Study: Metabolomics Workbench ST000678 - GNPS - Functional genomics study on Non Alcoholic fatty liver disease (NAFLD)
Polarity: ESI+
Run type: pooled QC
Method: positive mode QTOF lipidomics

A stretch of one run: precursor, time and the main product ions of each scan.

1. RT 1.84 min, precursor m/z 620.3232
peaks <- data.frame(mz = c(620.3254, 560.3071, 560.2858, 504.2754, 501.2536, 501.2191, 496.3440, 457.2202, 457.1988, 445.2082, 441.1987, 342.2721, 342.1808, 321.2230, 321.2150, 236.9862, 184.0765, 162.9456, 104.1053),
  intensity = c(1000, 84, 15, 104, 5, 26, 8, 9, 26, 19, 9, 10, 10, 10, 19, 7, 77, 12, 28))

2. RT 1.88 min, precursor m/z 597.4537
peaks <- data.frame(mz = c(597.4533, 579.4681, 562.4550, 562.3981, 537.3361, 510.3564, 492.3475, 319.1956, 319.1158, 184.0745, 59.0622),
  intensity = c(1000, 15, 26, 21, 19, 685, 35, 39, 16, 57, 18))

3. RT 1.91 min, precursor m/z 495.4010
peaks <- data.frame(mz = c(495.4041, 478.3038, 477.3927, 463.3352, 460.3536, 459.3854, 442.3407, 441.3775, 435.3010, 423.3774, 423.3606, 417.3797, 415.3689, 393.3789, 375.3510, 333.2707, 317.2540, 315.2393, 191.1423, 175.1479, 157.1041, 111.1221),
  intensity = c(1000, 34, 426, 25, 25, 251, 32, 297, 32, 24, 51, 55, 39, 23, 30, 25, 73, 20, 21, 28, 19, 32))

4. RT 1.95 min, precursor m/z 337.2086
peaks <- data.frame(mz = c(320.3008, 319.2926, 319.2643, 319.1909, 305.2546, 305.2078, 302.3120, 302.2907, 279.0912, 264.2423, 239.0571, 225.0520, 208.1712, 185.0104, 179.0397, 170.9974, 152.1020, 151.0945, 123.1155, 122.9734, 114.0922, 59.0634),
  intensity = c(785, 54, 41, 652, 80, 53, 93, 46, 163, 49, 59, 69, 66, 62, 41, 117, 66, 93, 51, 72, 41, 1000))

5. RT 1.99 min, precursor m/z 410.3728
peaks <- data.frame(mz = c(410.3734, 393.3136, 393.2296, 375.2885, 361.2120, 59.0619),
  intensity = c(1000, 34, 34, 33, 49, 250))

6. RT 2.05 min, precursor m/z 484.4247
peaks <- data.frame(mz = c(467.3828, 466.3853, 449.3606, 431.3526, 407.3624, 403.3434, 319.2644, 285.1797, 284.1783, 283.1746, 283.0473, 225.0552, 197.1300, 196.1272, 179.1154, 178.1140, 177.1087, 135.0931, 134.0888, 133.0853, 90.0633, 89.0596),
  intensity = c(947, 71, 196, 187, 46, 66, 42, 1000, 857, 524, 44, 52, 45, 45, 45, 100, 132, 58, 132, 260, 43, 174))

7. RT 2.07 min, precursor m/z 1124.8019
peaks <- data.frame(mz = c(1124.8142, 1064.5698, 840.5223, 594.3915, 594.3687, 592.3368, 548.3239, 532.3315, 531.3684, 530.3677, 510.3424, 473.2833, 471.3035),
  intensity = c(1000, 18, 24, 29, 20, 20, 20, 584, 32, 283, 19, 30, 24))

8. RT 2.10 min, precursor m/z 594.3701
peaks <- data.frame(mz = c(594.3782, 577.4716, 577.4213, 576.4876, 576.4752, 576.1891, 559.4730, 559.4385, 558.4669, 541.4689, 541.4431, 536.3743, 534.3649, 534.2784, 497.0542, 464.3376, 447.3798, 279.2369, 277.2169, 245.2197, 184.0722, 95.0836),
  intensity = c(1000, 20, 9, 22, 19, 12, 199, 15, 45, 28, 9, 25, 10, 15, 24, 11, 18, 14, 14, 17, 193, 11))

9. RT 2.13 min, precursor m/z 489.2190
peaks <- data.frame(mz = c(489.2227, 433.1563, 430.2741, 429.2822, 377.0924, 347.0816, 321.0309, 247.1688, 244.9960, 237.1485, 147.0211),
  intensity = c(921, 923, 20, 20, 1000, 23, 313, 31, 25, 34, 112))

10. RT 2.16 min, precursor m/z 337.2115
peaks <- data.frame(mz = c(337.2094, 279.0945, 254.1512, 191.1794, 84.0832, 81.0751, 59.0627),
  intensity = c(505, 46, 71, 31, 31, 20, 1000))

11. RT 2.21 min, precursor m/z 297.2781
peaks <- data.frame(mz = c(297.2807, 281.0407, 280.1644, 279.2204, 279.1675, 210.1744, 209.0801, 206.0913, 205.0931, 205.0804, 179.1843, 169.1548, 163.1422, 150.0250, 149.1302, 149.0222, 131.0897, 122.0286, 121.1004, 121.0281, 69.0724),
  intensity = c(304, 44, 388, 52, 65, 30, 23, 235, 22, 76, 28, 27, 27, 1000, 25, 987, 30, 54, 29, 71, 56))

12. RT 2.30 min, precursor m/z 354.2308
peaks <- data.frame(mz = c(354.2311, 337.2390, 336.2833, 319.2558, 313.1725, 296.1983, 295.1951, 175.1450, 103.0750, 84.0797, 69.0724),
  intensity = c(1000, 74, 25, 36, 71, 92, 939, 159, 41, 25, 44))

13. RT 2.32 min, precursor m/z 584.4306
peaks <- data.frame(mz = c(582.6156, 567.4447, 554.3315, 526.3761, 525.3729, 524.3495, 508.3691, 371.2278, 327.2020, 283.1766, 221.1379, 185.0759, 184.0708, 177.1100, 133.0851, 89.0596),
  intensity = c(27, 139, 65, 993, 181, 34, 58, 1000, 45, 33, 34, 28, 45, 120, 171, 85))

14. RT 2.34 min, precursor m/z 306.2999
peaks <- data.frame(mz = c(306.3004, 289.2744, 219.1769, 107.0691, 95.0856, 89.0618, 71.0884),
  intensity = c(313, 836, 46, 1000, 26, 261, 32))

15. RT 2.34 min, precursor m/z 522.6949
peaks <- data.frame(mz = c(506.3523, 504.4132, 504.3826, 504.3464, 469.4000, 468.3768, 342.2602, 341.2986, 184.0740, 163.0107, 124.9976, 104.1093, 104.1029, 86.0966),
  intensity = c(137, 548, 205, 548, 176, 132, 113, 75, 1000, 52, 91, 41, 173, 113))

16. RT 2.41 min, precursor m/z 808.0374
peaks <- data.frame(mz = c(808.0334, 547.3563, 546.3520, 487.2780),
  intensity = c(277, 21, 1000, 198))

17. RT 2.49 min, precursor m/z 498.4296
peaks <- data.frame(mz = c(498.4275, 481.3999, 480.3974, 463.3769, 462.4030, 449.3609, 445.3686, 438.2962, 431.3562, 372.9720, 285.1801, 284.1791, 283.1760, 184.0725, 179.1181, 178.1165, 177.1110, 135.0910, 134.0888, 133.0860, 90.0632, 89.0602),
  intensity = c(1000, 155, 14, 39, 8, 14, 22, 9, 10, 23, 174, 160, 97, 7, 7, 15, 17, 9, 23, 41, 9, 26))

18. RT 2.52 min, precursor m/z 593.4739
peaks <- data.frame(mz = c(593.4720, 591.5619, 576.4982, 576.4735, 575.4929, 575.4650, 575.4485, 558.4763, 558.4527, 557.4658, 540.4466, 539.4467, 522.4294, 410.3130, 404.3496, 403.3512, 295.2247, 279.2262, 263.2006, 207.2112, 189.1768, 119.0870),
  intensity = c(1000, 9, 74, 103, 19, 132, 19, 62, 158, 96, 41, 18, 17, 16, 12, 68, 40, 33, 9, 8, 11, 8))

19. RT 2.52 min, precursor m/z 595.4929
peaks <- data.frame(mz = c(595.4860, 578.4871, 577.4810, 560.4770, 559.4934, 559.4658, 542.4579, 435.3541, 435.3385, 421.3705, 419.3712, 409.3787, 405.3714, 403.3572, 399.3206, 391.3602, 375.3547, 317.1171, 316.2023, 297.2332, 279.2290, 185.1139),
  intensity = c(829, 125, 1000, 317, 50, 249, 28, 108, 56, 39, 49, 43, 79, 31, 43, 155, 37, 47, 31, 45, 53, 32))

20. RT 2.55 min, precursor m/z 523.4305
peaks <- data.frame(mz = c(523.4315, 506.4178, 506.3416, 505.4248, 487.4354, 487.4074, 469.4118, 463.2180, 459.4292, 403.2200, 403.2046, 363.3329, 279.2283, 184.0789, 104.1037),
  intensity = c(1000, 125, 36, 785, 18, 35, 103, 368, 153, 118, 85, 61, 40, 75, 16))

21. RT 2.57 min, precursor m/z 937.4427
peaks <- data.frame(mz = c(937.4431, 659.2867, 655.3314, 654.3364, 638.3169, 637.2993, 583.3949, 301.1408),
  intensity = c(917, 1000, 27, 25, 25, 48, 29, 355))

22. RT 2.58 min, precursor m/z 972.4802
peaks <- data.frame(mz = c(972.4815, 654.3325, 638.3109, 637.3053, 581.2427, 525.1800),
  intensity = c(249, 340, 49, 1000, 163, 24))

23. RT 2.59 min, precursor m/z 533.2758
peaks <- data.frame(mz = c(533.2745, 501.3601, 413.1857, 412.1658, 399.2072, 397.2188, 307.1288, 265.1400, 263.1260, 237.1633, 236.1526, 134.0701, 133.0667, 121.0919, 120.0885, 119.0867),
  intensity = c(1000, 16, 21, 39, 49, 83, 12, 45, 57, 5, 27, 42, 46, 27, 123, 193))

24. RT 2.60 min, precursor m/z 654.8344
peaks <- data.frame(mz = c(654.8312, 638.3098, 637.3049, 582.2458, 581.2424, 526.1840, 525.1804, 469.1163, 393.0875, 337.0234),
  intensity = c(21, 333, 1000, 99, 535, 24, 155, 30, 47, 52))

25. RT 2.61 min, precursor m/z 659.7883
peaks <- data.frame(mz = c(659.7903, 657.1830, 642.3254),
  intensity = c(1000, 135, 67))

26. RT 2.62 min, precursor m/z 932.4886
peaks <- data.frame(mz = c(932.4828, 654.3304, 637.3054, 581.2413),
  intensity = c(81, 441, 1000, 121))

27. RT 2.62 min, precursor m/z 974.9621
peaks <- data.frame(mz = c(974.9560, 966.4413, 660.2894, 659.2884, 655.3316, 654.3319, 640.3124, 639.3103, 638.3048, 637.3055, 582.2440, 581.2422, 525.1786),
  intensity = c(659, 41, 39, 736, 28, 208, 34, 70, 115, 1000, 20, 153, 23))

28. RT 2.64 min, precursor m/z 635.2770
peaks <- data.frame(mz = c(635.2761, 581.2285, 553.2520, 532.2866, 125.0046),
  intensity = c(1000, 158, 143, 105, 17))

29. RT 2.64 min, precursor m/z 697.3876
peaks <- data.frame(mz = c(638.3092, 637.3046, 581.2430, 525.1810),
  intensity = c(26, 1000, 336, 74))

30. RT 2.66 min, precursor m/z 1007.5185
peaks <- data.frame(mz = c(947.5214, 947.4824, 736.2874, 725.4280, 724.4079, 719.2473, 696.3645, 695.3444, 660.3114, 659.3057, 659.2772, 654.3325, 638.3125, 637.3044, 581.2395, 371.3101, 370.3150, 370.2999, 369.3044, 369.2895, 354.3420, 88.1140),
  intensity = c(101, 38, 20, 24, 906, 65, 22, 25, 28, 54, 38, 251, 67, 1000, 155, 24, 31, 58, 44, 24, 26, 39))

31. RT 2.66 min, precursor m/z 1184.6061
peaks <- data.frame(mz = c(1184.5977, 654.3308, 637.3058, 548.2998, 531.2733, 411.1782, 397.2014, 307.1157, 119.0851),
  intensity = c(531, 46, 119, 100, 1000, 30, 59, 22, 23))

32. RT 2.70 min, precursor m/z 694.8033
peaks <- data.frame(mz = c(694.8038, 686.2908, 656.2757, 637.3027, 634.4614, 581.2383, 579.5327, 525.1832, 525.1607, 59.0627),
  intensity = c(462, 232, 153, 368, 50, 240, 1000, 27, 23, 81))

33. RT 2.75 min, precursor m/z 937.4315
peaks <- data.frame(mz = c(937.4370, 659.2863, 301.1414),
  intensity = c(1000, 925, 334))

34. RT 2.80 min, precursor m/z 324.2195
peaks <- data.frame(mz = c(324.2148, 307.2697, 292.2703, 279.1546, 279.0849, 205.0972, 205.0822, 149.0223, 115.0703),
  intensity = c(1000, 82, 20, 448, 98, 50, 123, 384, 50))

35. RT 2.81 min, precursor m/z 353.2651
peaks <- data.frame(mz = c(335.3013, 321.2870, 167.1078, 149.1320, 135.1150, 126.0330, 81.0732, 74.1047, 67.0616),
  intensity = c(876, 1000, 103, 389, 371, 358, 215, 343, 196))

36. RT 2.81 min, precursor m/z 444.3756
peaks <- data.frame(mz = c(427.3803, 427.3429, 409.3715, 395.3126, 391.3588, 377.3084, 363.2998, 363.2802, 359.3158, 349.3148, 317.2679, 281.2524, 279.2393, 263.2243, 193.1652, 185.1083, 177.1647, 171.1413, 137.1298, 125.0928, 109.1027, 59.0619),
  intensity = c(35, 481, 629, 100, 1000, 131, 64, 128, 127, 251, 299, 85, 169, 191, 93, 46, 45, 88, 59, 56, 70, 52))

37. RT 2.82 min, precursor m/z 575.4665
peaks <- data.frame(mz = c(575.4714, 557.4606, 539.4581, 539.4396, 521.4303, 515.3495, 461.3591, 447.3489, 441.3702, 437.3541, 423.3646, 413.3416, 403.3540, 389.3474, 280.1723, 280.1593, 279.2287, 279.1692, 279.1585, 277.2123, 205.0804, 149.0266),
  intensity = c(1000, 441, 44, 117, 42, 17, 41, 48, 16, 24, 23, 23, 91, 56, 85, 22, 32, 19, 86, 19, 16, 46))

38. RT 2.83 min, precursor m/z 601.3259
peaks <- data.frame(mz = c(601.3275, 584.4461, 275.2115, 71.0600, 59.0645),
  intensity = c(1000, 206, 35, 258, 65))

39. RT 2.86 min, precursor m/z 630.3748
peaks <- data.frame(mz = c(630.3838, 531.3040, 531.2822, 531.2551, 531.2414, 397.2081, 307.1204, 295.2314, 263.1238, 223.1293, 177.1009, 133.0655, 119.0836, 100.1119, 83.0874),
  intensity = c(1000, 61, 147, 32, 10, 17, 7, 21, 27, 6, 22, 10, 15, 109, 27))

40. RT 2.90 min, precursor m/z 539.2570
peaks <- data.frame(mz = c(539.2574, 522.4528, 522.4095, 521.4235, 521.3815, 504.4311, 483.1915, 287.1408, 253.1206, 231.0773, 185.0753, 184.0722, 175.0129, 159.0797, 147.0819, 144.0535, 141.0715, 133.0627, 131.0805, 131.0497, 117.0712, 107.0473),
  intensity = c(1000, 6, 16, 8, 16, 18, 106, 8, 36, 47, 10, 31, 63, 211, 6, 12, 8, 14, 18, 6, 10, 20))

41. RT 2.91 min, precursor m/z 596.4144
peaks <- data.frame(mz = c(596.4210, 579.4983, 579.4535, 579.3972, 578.4752, 561.4893, 560.4802, 543.4851, 543.4663, 543.3655, 525.4680, 468.3492, 427.3572, 405.3462, 403.3580, 279.2333, 161.0589, 141.0178, 137.0594, 59.0636),
  intensity = c(1000, 79, 17, 21, 36, 269, 22, 63, 41, 159, 42, 13, 17, 22, 578, 16, 12, 17, 100, 14))

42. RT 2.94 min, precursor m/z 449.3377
peaks <- data.frame(mz = c(431.4015, 59.0622),
  intensity = c(260, 1000))

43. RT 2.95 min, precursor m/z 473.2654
peaks <- data.frame(mz = c(473.2644, 456.3628, 391.3333, 332.3089, 88.1130, 88.0789, 59.0627),
  intensity = c(1000, 51, 48, 11, 457, 37, 130))

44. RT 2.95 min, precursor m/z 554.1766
peaks <- data.frame(mz = c(554.1774, 537.4357, 537.1488, 519.1523, 519.1295, 445.1231, 371.1008, 355.0695, 341.0218, 297.0793, 281.0494, 266.9986, 223.0628, 207.0318),
  intensity = c(255, 41, 108, 27, 22, 28, 1000, 698, 40, 61, 174, 151, 227, 79))

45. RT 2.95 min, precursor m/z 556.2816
peaks <- data.frame(mz = c(556.2759, 539.4180, 539.2546, 539.1549, 521.1330, 483.2086, 483.1867, 373.1017, 372.1078, 372.0916, 371.1035, 357.0671, 356.0720, 355.0686, 283.0470, 268.9960, 266.9984, 225.0583, 224.0661, 223.0613, 207.0320, 159.0788),
  intensity = c(239, 65, 1000, 154, 97, 62, 55, 696, 64, 103, 313, 474, 101, 156, 70, 129, 83, 81, 58, 167, 63, 155))

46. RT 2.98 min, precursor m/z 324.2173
peaks <- data.frame(mz = c(324.2206, 307.1891, 306.2485, 279.1617, 279.0987, 271.2415, 223.1172, 205.0836, 149.0214, 69.0700),
  intensity = c(1000, 92, 61, 317, 59, 29, 52, 245, 406, 22))

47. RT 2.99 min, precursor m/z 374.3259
peaks <- data.frame(mz = c(374.3206, 358.0645, 357.2999, 339.3183, 339.2917, 265.2500, 247.2399, 233.2265, 177.1654, 123.1188, 121.1111, 95.0866, 69.0682),
  intensity = c(542, 62, 1000, 61, 898, 566, 470, 50, 154, 55, 218, 48, 55))

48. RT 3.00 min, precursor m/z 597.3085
peaks <- data.frame(mz = c(597.3028, 579.5291, 579.5038, 579.4933, 579.4597, 562.5381, 562.4991, 562.4751, 561.4869, 544.3810, 544.3523, 537.2979, 407.3757, 404.3791, 404.3571, 403.2116, 317.2681, 299.2630, 281.2691, 281.2510, 141.0159, 59.0634),
  intensity = c(1000, 56, 259, 154, 211, 249, 42, 152, 207, 109, 54, 81, 47, 70, 266, 187, 42, 61, 88, 212, 42, 214))

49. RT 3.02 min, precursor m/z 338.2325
peaks <- data.frame(mz = c(321.2584, 303.2284, 296.1926, 60.0816, 60.0678, 59.0621),
  intensity = c(209, 203, 150, 409, 271, 1000))

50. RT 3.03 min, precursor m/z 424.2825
peaks <- data.frame(mz = c(424.2860, 422.2674, 407.3427, 389.3001, 323.2435, 323.2328, 266.1586, 266.1380, 239.1541, 237.1494, 222.1217, 97.0020, 96.9919, 57.0754),
  intensity = c(1000, 188, 57, 37, 25, 8, 77, 23, 44, 402, 28, 14, 14, 11))

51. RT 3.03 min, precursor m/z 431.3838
peaks <- data.frame(mz = c(431.3820, 413.3377, 382.3109, 244.2437, 244.1914, 228.2048, 228.1883, 226.1716, 211.1703, 209.1798, 209.1529, 198.1901, 193.1626, 191.1385, 173.1316, 169.1586, 163.1383, 151.1521, 149.1287, 131.0842, 81.0711, 59.0608),
  intensity = c(1000, 33, 32, 17, 192, 83, 58, 91, 32, 124, 36, 31, 23, 15, 58, 14, 63, 27, 27, 44, 30, 25))

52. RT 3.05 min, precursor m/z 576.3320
peaks <- data.frame(mz = c(576.3368, 558.4488, 531.2761, 411.1942, 397.2109, 397.1935, 307.1158, 281.1598, 280.1621, 263.1266, 261.1084, 235.1523, 149.0211, 133.0621, 119.0845),
  intensity = c(726, 165, 1000, 46, 30, 48, 48, 24, 48, 109, 31, 42, 28, 53, 237))

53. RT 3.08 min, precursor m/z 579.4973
peaks <- data.frame(mz = c(579.4965, 561.4881, 561.4643, 544.4787, 301.1413, 279.1544),
  intensity = c(264, 103, 26, 23, 1000, 22))

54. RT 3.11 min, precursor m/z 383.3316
peaks <- data.frame(mz = c(383.3296, 365.3401, 365.3022, 351.2867, 325.2216, 323.2272, 309.2050, 301.1374, 88.1173, 59.0597),
  intensity = c(1000, 66, 9, 24, 23, 45, 28, 386, 12, 11))

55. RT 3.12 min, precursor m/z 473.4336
peaks <- data.frame(mz = c(471.7778, 456.3841, 438.4011, 438.3833, 417.2043, 88.1244, 88.1122, 59.0628),
  intensity = c(260, 256, 376, 125, 183, 126, 385, 1000))

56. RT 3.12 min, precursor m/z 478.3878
peaks <- data.frame(mz = c(88.1120, 59.0623),
  intensity = c(1000, 51))

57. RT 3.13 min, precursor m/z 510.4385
peaks <- data.frame(mz = c(510.4461, 493.4117, 493.3882, 493.3466, 475.4104, 475.3853, 461.3818, 367.2841, 343.2294, 184.0763, 104.1084),
  intensity = c(611, 962, 842, 241, 531, 354, 233, 1000, 100, 567, 497))

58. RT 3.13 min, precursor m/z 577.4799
peaks <- data.frame(mz = c(577.4879, 559.4749, 559.4323, 541.4666, 532.2857, 523.4490, 477.3831, 443.3814, 435.3345, 405.3786, 391.3642, 389.3327, 319.2752, 293.2555, 149.0216, 145.1004, 119.0835),
  intensity = c(1000, 669, 43, 251, 229, 82, 39, 19, 56, 136, 134, 53, 32, 46, 55, 22, 39))

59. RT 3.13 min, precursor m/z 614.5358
peaks <- data.frame(mz = c(614.5403, 597.5085, 579.4943, 561.4874, 419.3798, 391.3954, 317.2689, 299.2566, 281.2478, 263.2377, 245.2240, 239.2051, 207.1775, 189.1633, 185.1135, 179.1445, 171.1002, 157.1245, 155.1034, 133.1046, 111.1161, 97.1013),
  intensity = c(534, 729, 883, 241, 66, 35, 895, 285, 1000, 273, 131, 32, 36, 32, 38, 35, 50, 38, 44, 40, 37, 32))

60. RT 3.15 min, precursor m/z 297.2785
peaks <- data.frame(mz = c(280.1618, 279.2716, 279.2574, 279.2373, 279.2259, 261.2564, 247.2437, 206.0877, 205.0878, 177.1623, 150.0250, 149.0221, 121.0276, 97.1078, 95.0864, 81.0724, 65.0449),
  intensity = c(549, 27, 32, 28, 123, 45, 35, 295, 125, 29, 974, 1000, 27, 22, 22, 30, 36))

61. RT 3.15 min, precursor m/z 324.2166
peaks <- data.frame(mz = c(324.2129, 307.2735, 279.1617, 242.2447, 223.0996, 205.0878, 149.0228, 112.0427),
  intensity = c(772, 34, 1000, 119, 86, 326, 811, 81))

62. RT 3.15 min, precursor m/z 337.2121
peaks <- data.frame(mz = c(337.2128, 279.0893, 254.1399, 236.1467, 59.0624),
  intensity = c(621, 32, 27, 40, 1000))

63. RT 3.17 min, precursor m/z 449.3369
peaks <- data.frame(mz = c(414.3462, 389.3133, 389.2586, 367.2986, 367.2814, 315.2336, 307.2624, 119.0920, 104.9911, 59.0611),
  intensity = c(59, 38, 359, 198, 1000, 102, 22, 21, 75, 291))
